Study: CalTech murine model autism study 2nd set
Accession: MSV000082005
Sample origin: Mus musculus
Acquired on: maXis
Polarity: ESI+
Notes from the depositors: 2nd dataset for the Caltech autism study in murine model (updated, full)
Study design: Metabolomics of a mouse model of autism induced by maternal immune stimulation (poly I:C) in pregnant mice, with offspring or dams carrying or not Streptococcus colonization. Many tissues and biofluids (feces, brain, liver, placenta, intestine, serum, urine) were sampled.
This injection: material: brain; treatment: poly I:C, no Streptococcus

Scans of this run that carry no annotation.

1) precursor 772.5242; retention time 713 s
184.074		100.0
772.518		83.9
146.983		47.2
729.475		31.6
164.012		18.9
769.678		17.7
756.539		13.3
770.672		13.3
730.501		12.5
757.564		12.5
760.586		12.2
635.549		11.2
120.968		9.6
770.503		8.6
419.259		8.0
609.530		7.5
239.251		7.3
697.470		7.0
195.005		6.5
354.288		6.4
631.504		6.3
769.477		6.3
478.328		5.9
496.236		5.9
131.084		5.8
769.596		5.6
201.011		5.4
769.537		5.4
86.095		5.3
735.570		5.3
768.476		5.3
339.283		5.1
723.517		5.1
95.087		5.0
611.531		4.9
211.943		4.8

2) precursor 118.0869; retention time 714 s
118.087		100.0
76.937		5.5

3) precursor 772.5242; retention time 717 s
772.526		100.0
184.075		80.6
729.479		29.8
760.592		27.0
730.484		21.3
761.585		16.9
769.678		16.8
164.009		15.9
756.559		14.6
757.554		11.7
631.513		10.7
770.673		10.1
247.015		8.8
195.003		8.0
120.966		7.3
119.084		7.2
577.533		7.0
723.505		6.9
770.717		6.7
176.994		6.3
540.227		6.3
635.540		6.1
522.241		6.0
768.541		5.8
601.536		5.7
299.296		5.5
412.268		5.5
578.543		5.4
769.567		5.4
121.106		5.3
161.138		5.3
574.492		5.3
599.504		5.3
698.474		5.3
123.123		5.1
269.230		5.1

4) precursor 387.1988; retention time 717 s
387.202		100.0
385.254		30.1
385.294		15.5
385.219		13.9
341.201		12.0
203.758		7.9
137.056		6.7
319.185		6.7
175.958		6.0
220.019		6.0
303.001		5.8
365.027		5.6
111.078		5.3
219.046		4.6
264.269		4.4
364.950		4.4
382.870		4.4
133.050		4.2
381.118		3.7
225.117		3.5
341.172		3.5
342.215		3.0

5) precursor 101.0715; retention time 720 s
101.071		100.0
98.010		11.1

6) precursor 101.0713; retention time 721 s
101.070		100.0
88.508		8.6

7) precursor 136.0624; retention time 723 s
136.063		100.0
119.038		13.6

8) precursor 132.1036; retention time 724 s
132.103		100.0
86.096		97.7
111.022		79.2
89.003		41.5
97.005		40.0
121.968		34.6
105.133		32.3
115.966		31.5
88.006		24.6
99.006		24.6
109.017		23.8
107.004		23.1
121.024		16.9
100.014		16.1

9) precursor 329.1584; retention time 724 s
329.163		100.0
286.911		20.0
263.888		18.8
240.878		18.4
327.334		11.9
327.176		11.2
262.830		9.7
264.894		8.8
115.957		8.4
286.995		7.8
176.972		7.5
213.215		7.5
262.900		7.5
303.924		7.2
286.311		6.9
141.162		6.6
252.169		6.6
285.903		6.6
204.865		6.2
283.146		6.2
311.226		5.9
187.113		5.6
211.886		5.6
253.897		5.6
265.972		5.6
282.278		5.6
327.109		5.6
270.977		5.3
305.971		5.3
230.890		5.0
263.974		5.0

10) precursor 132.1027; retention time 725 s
132.104		100.0
86.096		71.9
97.011		53.7
88.005		51.3
120.027		39.7
111.994		32.2
111.021		26.4
109.014		25.6
87.098		21.5
115.964		21.5
121.967		17.4
116.972		15.7
90.054		14.9

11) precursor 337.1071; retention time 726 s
337.107		100.0
335.224		23.7
189.881		12.0
177.080		9.8
262.895		9.8
192.088		9.2
240.847		8.9
315.914		7.9
227.057		7.3
335.062		6.3
189.004		6.0
292.254		5.7
334.969		5.7
212.092		4.7
293.991		4.7
335.192		4.4

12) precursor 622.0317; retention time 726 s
622.030		100.0
619.361		44.7
620.377		19.5
558.021		9.2
573.372		7.1
540.006		5.1
190.905		4.7
269.929		4.7
615.353		4.7
352.913		4.5
249.931		4.2
267.946		4.2
619.236		4.2
415.980		4.1
245.937		3.9
229.922		3.6
307.950		3.5
209.969		3.3
292.924		3.3
459.915		3.2
575.351		3.2
595.028		3.2
162.993		3.1
620.220		3.0
579.049		2.9
85.099		2.8
307.264		2.8
270.928		2.6
522.380		2.6
527.543		2.6
170.080		2.5
233.000		2.5
415.232		2.5
455.984		2.5
515.315		2.5
618.583		2.5

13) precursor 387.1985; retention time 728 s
387.202		100.0
385.259		75.5
385.298		29.7
341.195		16.4
385.227		15.0
331.215		6.3
348.993		5.1
273.036		4.4
385.387		4.4
107.968		4.2
181.873		3.7
295.195		3.0
335.202		2.8

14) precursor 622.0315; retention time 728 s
622.031		100.0
619.367		45.0
620.366		21.8
393.976		9.2
540.007		7.1
475.983		6.2
618.573		5.8
558.015		5.7
618.420		5.3
477.987		4.6
331.950		4.4
575.358		4.4
620.470		4.4
246.925		4.1
287.957		3.9
329.973		3.9
412.005		3.8
254.937		3.7
175.788		3.4
268.924		3.4
133.105		3.3
289.940		3.3
620.443		3.3
557.947		3.2
618.526		3.2
579.297		3.0
247.934		2.9
559.017		2.9
233.176		2.8
502.263		2.8
167.972		2.7
255.106		2.7
287.178		2.7
341.201		2.6
618.904		2.6
282.284		2.5

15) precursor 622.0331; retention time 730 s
622.027		100.0
619.366		55.4
620.371		18.2
477.992		10.6
558.013		7.4
574.375		5.8
247.925		5.3
540.003		5.2
429.280		4.4
515.323		4.4
618.434		4.4
287.689		4.2
461.242		4.2
541.003		4.2
192.938		4.1
573.349		4.1
618.561		4.1
453.220		4.0
285.942		3.3
561.491		3.3
287.952		3.1
399.250		3.1
87.042		3.0
151.988		3.0
186.968		3.0
618.369		3.0
266.923		2.8
273.026		2.8
411.982		2.8
528.366		2.8
144.112		2.7
311.943		2.7
509.282		2.7
619.907		2.7
203.120		2.6
619.566		2.6

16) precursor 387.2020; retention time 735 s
387.201		100.0
385.255		40.9
341.202		16.7
346.804		8.3
137.077		6.9
147.091		6.0
198.091		5.4
355.767		5.4
218.051		4.2
358.858		4.2
118.961		4.0
287.148		3.8
340.359		3.8
371.314		3.8
216.914		3.6
283.065		3.2
385.136		3.2
87.045		2.8
341.834		2.8
385.174		2.8

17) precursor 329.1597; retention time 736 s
329.158		100.0
240.873		13.1
211.889		12.2
162.984		11.8
117.962		11.4
258.894		11.0
225.109		10.5
264.896		10.5
269.176		10.5
230.891		10.1
262.902		10.1
315.188		10.1
224.879		9.7
227.077		9.7
282.285		9.3
313.693		9.3
116.976		8.4
229.895		8.4
245.882		8.4
193.875		8.0
286.990		8.0
288.920		8.0
253.902		7.6
235.898		7.2
301.813		6.8
305.966		6.8
327.214		5.9
327.383		5.5

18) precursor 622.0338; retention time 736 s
622.032		100.0
619.366		70.2
620.364		17.9
245.942		10.9
573.365		10.1
247.933		8.1
292.935		6.9
618.416		6.7
307.709		6.1
457.990		6.1
267.946		5.4
540.012		5.3
596.050		5.3
603.659		5.3
350.972		5.1
87.042		4.8
313.288		4.4
527.378		4.3
494.010		4.2
618.588		4.2
227.929		4.0
233.176		4.0
620.272		4.0
228.962		3.9
215.161		3.8
619.516		3.8
274.931		3.5
542.239		3.4
603.487		3.4
229.921		3.3
618.685		3.3
88.068		3.2
232.916		3.2
285.953		3.2
175.136		2.9
181.097		2.9

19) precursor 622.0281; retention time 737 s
622.030		100.0
619.371		51.5
620.366		14.7
558.010		7.8
475.984		6.9
573.359		5.7
175.108		5.5
515.316		5.3
619.790		5.3
620.429		5.2
331.967		4.8
354.737		4.7
618.573		4.7
249.098		4.4
620.252		4.4
158.100		4.2
183.071		4.2
322.103		4.2
540.008		4.2
115.079		3.7
247.979		3.7
337.102		3.5
568.387		3.5
619.569		3.5
87.046		3.4
131.032		3.4
274.928		3.4
305.200		3.3
185.024		3.1
477.972		3.0
612.143		3.0
158.990		2.9
167.935		2.9
562.583		2.9
125.992		2.8
145.085		2.8

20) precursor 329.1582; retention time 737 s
329.159		100.0
263.892		33.0
327.260		21.2
281.893		17.9
286.906		14.7
80.949		12.2
233.077		11.2
311.203		10.3
189.092		9.9
315.123		9.9
304.923		9.3
304.985		8.7
116.971		8.3
210.893		8.3
87.045		8.0
184.895		8.0
224.870		8.0
265.881		8.0
248.228		7.7
263.973		7.4
288.941		7.4
171.032		7.0
305.961		7.0
156.042		6.7
233.886		6.7
275.113		6.7
149.062		6.4
192.857		6.4
305.301		6.4
117.960		6.1
135.967		6.1
257.874		6.1
280.909		6.1
283.151		6.1
211.881		5.8
235.913		5.8

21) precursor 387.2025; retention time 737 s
387.200		100.0
385.261		43.6
385.294		22.5
340.351		7.8
320.240		7.3
327.190		7.1
283.153		6.9
341.197		6.9
385.196		6.7
343.224		5.7
262.909		4.8
362.879		4.8
142.112		4.1
264.272		4.1
325.156		4.1
184.890		3.9
339.356		3.9
336.933		3.7
341.930		3.7
343.185		3.4
270.795		3.2

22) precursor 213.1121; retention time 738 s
130.088		100.0
213.109		69.7
84.079		11.0
167.040		10.2
195.121		8.7
96.910		6.4
185.046		6.4

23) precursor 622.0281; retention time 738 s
622.033		100.0
619.368		87.9
620.372		29.4
573.360		15.3
540.005		15.2
618.591		15.1
515.321		7.6
477.983		7.0
245.932		6.5
415.983		6.2
247.933		5.9
413.975		5.1
574.363		4.8
99.080		4.6
353.240		4.6
406.296		4.6
335.117		4.5
423.277		4.2
191.961		4.1
308.947		4.1
254.924		3.9
289.947		3.9
457.947		3.7
619.213		3.7
620.095		3.7
455.768		3.5
458.939		3.5
520.003		3.5
619.440		3.5
261.166		3.4
282.278		3.4
292.929		3.4
457.264		3.4
514.111		3.4
619.266		3.4
125.992		3.2

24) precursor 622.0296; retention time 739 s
622.027		100.0
619.367		63.6
620.372		22.8
573.363		11.6
618.580		10.2
455.995		7.2
247.935		6.7
358.049		5.7
475.988		5.4
618.290		5.4
413.992		4.6
619.886		4.5
227.928		4.3
349.972		4.2
593.587		4.2
205.196		3.9
350.053		3.9
515.309		3.9
556.075		3.9
575.304		3.9
575.467		3.9
620.304		3.9
619.294		3.7
87.041		3.6
247.140		3.6
393.923		3.6
469.324		3.6
618.360		3.6
619.187		3.6
269.093		3.4
249.892		3.3
283.958		3.3
310.312		3.3
576.483		3.3
618.506		3.3
336.950		3.1

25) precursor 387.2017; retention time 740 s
387.200		100.0
385.254		39.8
385.293		22.2
341.187		13.5
147.065		9.0
216.919		9.0
339.356		8.3
384.705		8.3
189.016		5.8
220.852		4.7
339.197		4.7
95.085		4.5
283.149		4.5
290.866		4.5
385.181		4.5
362.980		4.3
154.125		4.0
322.322		4.0
295.179		3.6
312.219		3.6

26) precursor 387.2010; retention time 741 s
387.199		100.0
341.193		19.6
385.255		16.7
385.291		12.7
385.227		9.2
271.845		5.4
184.976		4.5
227.064		4.3
212.098		4.1
273.052		4.1
80.947		4.0
162.997		4.0
117.040		3.8
184.894		3.8
216.928		3.6
338.711		3.5
343.227		3.5
218.926		3.3
339.957		3.3
334.940		2.8
322.309		2.6
343.196		2.5
342.189		2.0

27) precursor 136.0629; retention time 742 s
136.063		100.0
76.933		7.5
119.030		7.5

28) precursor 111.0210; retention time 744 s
88.004		100.0
97.011		97.6
109.022		54.1
111.019		36.9
100.078		29.5
106.016		27.9
98.006		24.6
102.957		23.8
107.010		18.8
100.108		15.6
99.963		13.9

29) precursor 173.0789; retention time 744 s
173.080		100.0
125.128		8.9

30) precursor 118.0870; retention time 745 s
118.087		100.0
117.981		17.0
116.946		4.7
116.971		2.7

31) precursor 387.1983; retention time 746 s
387.202		100.0
385.254		52.3
385.298		34.2
341.195		15.6
80.946		11.2
343.166		10.7
342.214		9.4
82.944		7.1
135.008		7.1
217.085		6.1
218.916		5.4
325.995		5.1
341.147		5.1
190.904		4.8
225.002		4.3
245.066		4.3
283.157		4.3
117.961		3.1

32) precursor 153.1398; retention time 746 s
153.139		100.0
152.048		13.6
153.065		10.1
152.200		9.6
153.113		9.0
152.076		6.4

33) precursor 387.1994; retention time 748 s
387.200		100.0
385.266		38.8
216.921		9.6
341.216		8.8
333.155		7.2
360.795		5.8
157.143		5.4
385.088		5.4
193.967		5.0
339.364		5.0
281.966		4.8
348.211		4.8
197.073		4.6
339.335		4.2
184.889		4.0
283.164		4.0
338.976		4.0
341.182		4.0
256.077		3.4
341.815		3.4
348.031		3.2
385.199		3.2

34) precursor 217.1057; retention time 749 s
217.108		100.0
151.942		16.5
80.949		12.5
158.103		7.4
164.058		5.4
178.883		5.1
92.901		4.7

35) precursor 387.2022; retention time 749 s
387.199		100.0
385.261		35.4
341.192		24.7
219.024		7.3
149.047		6.7
134.081		6.5
371.370		6.4
279.124		5.6
324.246		4.8
177.111		4.6
349.175		4.4
137.057		4.2
338.342		4.2
209.087		4.0
340.348		4.0
268.077		3.9
282.956		3.9
216.928		3.7
283.152		3.7
340.995		3.7
339.347		3.1

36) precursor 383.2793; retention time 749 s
383.277		100.0
381.288		25.0
358.969		14.2
338.348		12.5
339.348		12.5
327.144		10.3
240.091		9.9
125.082		9.5
381.239		8.2
342.978		7.3
267.267		6.5
311.111		5.2

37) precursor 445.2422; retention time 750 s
445.244		100.0
443.339		47.2
399.233		16.3
401.244		12.3
443.296		12.3
221.006		8.8
248.866		8.8
415.120		8.3
306.995		6.7
380.117		5.9
295.894		5.6
420.975		5.6
443.247		5.6
295.166		5.3
216.091		5.1
400.242		4.5
404.971		4.5
443.452		4.3
355.199		3.7
163.017		3.5

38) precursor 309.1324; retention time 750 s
309.130		100.0
242.933		11.4
307.167		5.1
136.006		4.5

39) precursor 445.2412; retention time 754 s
445.242		100.0
443.344		18.4
443.301		13.5
399.242		12.3
223.064		5.9
443.262		5.5
379.286		5.3
190.017		5.1
406.791		5.1
353.220		4.9
442.352		4.8
286.840		4.6
357.181		4.2
90.977		4.0
209.029		4.0
234.037		3.7
429.832		3.6
82.944		3.4
442.274		3.0
218.070		2.8
407.189		2.8
151.149		2.7
115.963		2.4
294.926		2.4
405.192		1.9
387.164		1.6

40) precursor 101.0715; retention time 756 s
101.071		100.0
98.010		11.0
